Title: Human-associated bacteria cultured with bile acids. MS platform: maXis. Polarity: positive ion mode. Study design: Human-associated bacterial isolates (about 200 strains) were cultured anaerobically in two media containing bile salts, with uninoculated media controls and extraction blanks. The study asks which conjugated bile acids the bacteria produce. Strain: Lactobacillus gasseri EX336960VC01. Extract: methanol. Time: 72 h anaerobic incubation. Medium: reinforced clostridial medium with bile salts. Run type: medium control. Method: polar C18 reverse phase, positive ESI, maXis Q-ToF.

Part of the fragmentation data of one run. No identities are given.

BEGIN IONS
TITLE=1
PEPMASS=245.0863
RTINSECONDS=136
83.0392 11
84.0629 54
85.0702 6
86.0419 17
86.0780 15
94.0481 8
110.0528 23
114.0488 9
120.0634 8
129.0848 20
130.0465 9
130.0689 8
141.0521 37
143.0535 11
154.0531 8
197.0796 100
198.0814 6
223.1403 6
END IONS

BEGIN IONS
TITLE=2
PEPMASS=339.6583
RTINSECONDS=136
84.0609 16
86.0417 43
86.0772 19
110.0548 39
116.0541 15
120.0647 100
121.0664 12
129.0862 31
143.0678 12
155.0783 17
158.0791 14
171.0632 14
175.1054 18
177.0898 52
227.0939 15
249.0886 10
266.1157 21
323.1397 26
END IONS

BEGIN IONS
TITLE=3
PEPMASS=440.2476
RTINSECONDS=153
84.0612 31
86.0778 41
110.0536 38
120.0636 36
127.0698 19
129.0861 23
147.0617 30
164.0935 28
169.1208 44
196.1210 20
200.1280 22
212.1157 19
229.1440 36
230.1279 54
244.1186 100
245.1212 23
357.1739 42
358.1808 22
END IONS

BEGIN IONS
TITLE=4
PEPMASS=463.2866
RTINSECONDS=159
84.0260 15
86.0772 100
115.0711 15
118.0700 19
120.0631 18
129.0867 52
157.0841 30
198.1150 13
205.0889 14
215.1286 13
226.1075 91
229.1456 72
231.1607 28
263.1304 16
339.1954 56
340.2004 15
440.2470 15
453.2783 25
END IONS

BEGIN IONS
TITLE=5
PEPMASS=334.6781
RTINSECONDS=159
86.0780 51
120.0651 13
125.0551 9
141.0879 12
143.1045 9
156.0884 23
166.0735 11
167.0684 22
173.1146 7
183.1371 9
184.0954 22
195.0641 13
201.1115 100
202.1159 10
212.0925 46
229.1451 41
230.1484 7
309.1390 12
END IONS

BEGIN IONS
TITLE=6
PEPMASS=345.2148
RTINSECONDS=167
86.0772 22
110.0541 85
111.0559 7
116.0540 20
138.0512 6
166.0467 6
178.1205 20
183.1367 9
206.1180 5
223.1443 90
224.1453 5
229.1440 36
230.1494 5
234.1138 6
251.1408 100
252.1431 12
279.1390 6
319.2039 6
END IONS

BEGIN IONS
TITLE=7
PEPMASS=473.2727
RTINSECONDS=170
84.0238 3
86.0761 9
102.0406 2
110.0567 3
116.0554 3
120.0652 9
127.0702 2
169.1205 3
183.1362 10
217.1220 29
218.1263 7
229.1069 6
229.1441 100
230.1491 12
245.1160 8
263.1268 3
264.1297 4
376.2198 5
END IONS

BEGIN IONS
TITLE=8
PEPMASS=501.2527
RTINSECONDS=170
86.0778 15
133.0452 14
136.0600 19
155.0685 26
173.1149 26
183.1372 23
213.0769 20
215.1268 19
226.1097 9
229.1446 10
230.1039 100
233.1161 13
240.1620 9
245.1193 9
261.1157 20
337.2182 26
365.2123 14
399.1997 9
END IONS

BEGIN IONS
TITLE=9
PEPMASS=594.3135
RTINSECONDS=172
86.0776 13
120.0668 12
148.0461 12
209.0823 7
235.1337 7
245.1042 100
246.1083 16
279.1679 12
307.1575 16
317.1345 9
342.1733 20
427.2664 11
455.2627 25
456.2638 6
472.2920 9
555.3305 8
583.3232 32
584.3262 19
END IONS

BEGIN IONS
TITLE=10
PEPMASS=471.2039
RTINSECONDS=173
86.0776 34
110.0541 19
116.0521 16
120.0639 38
129.0500 28
129.0843 13
157.0830 15
159.0621 30
167.0689 21
171.0645 59
189.0732 29
212.0937 19
217.0714 49
217.1212 21
229.1456 100
230.1483 17
256.1220 14
309.1369 17
END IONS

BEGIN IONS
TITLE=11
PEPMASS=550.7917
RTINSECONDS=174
116.0533 5
133.0448 6
136.0607 20
155.0682 13
183.1375 13
213.0766 14
217.1229 14
230.1034 100
231.1058 13
235.1337 19
245.1182 12
252.1243 9
263.1287 9
337.2180 36
338.2205 9
365.2129 20
399.1984 9
439.1936 8
END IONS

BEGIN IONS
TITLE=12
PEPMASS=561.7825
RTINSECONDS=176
116.0547 5
120.0655 11
129.0860 4
136.0605 100
137.0625 5
155.0685 4
217.1225 59
218.1258 7
230.1025 8
235.1344 74
236.1362 7
245.1191 15
263.1308 23
360.1853 8
430.7119 21
431.2138 15
519.2458 5
527.2949 7
END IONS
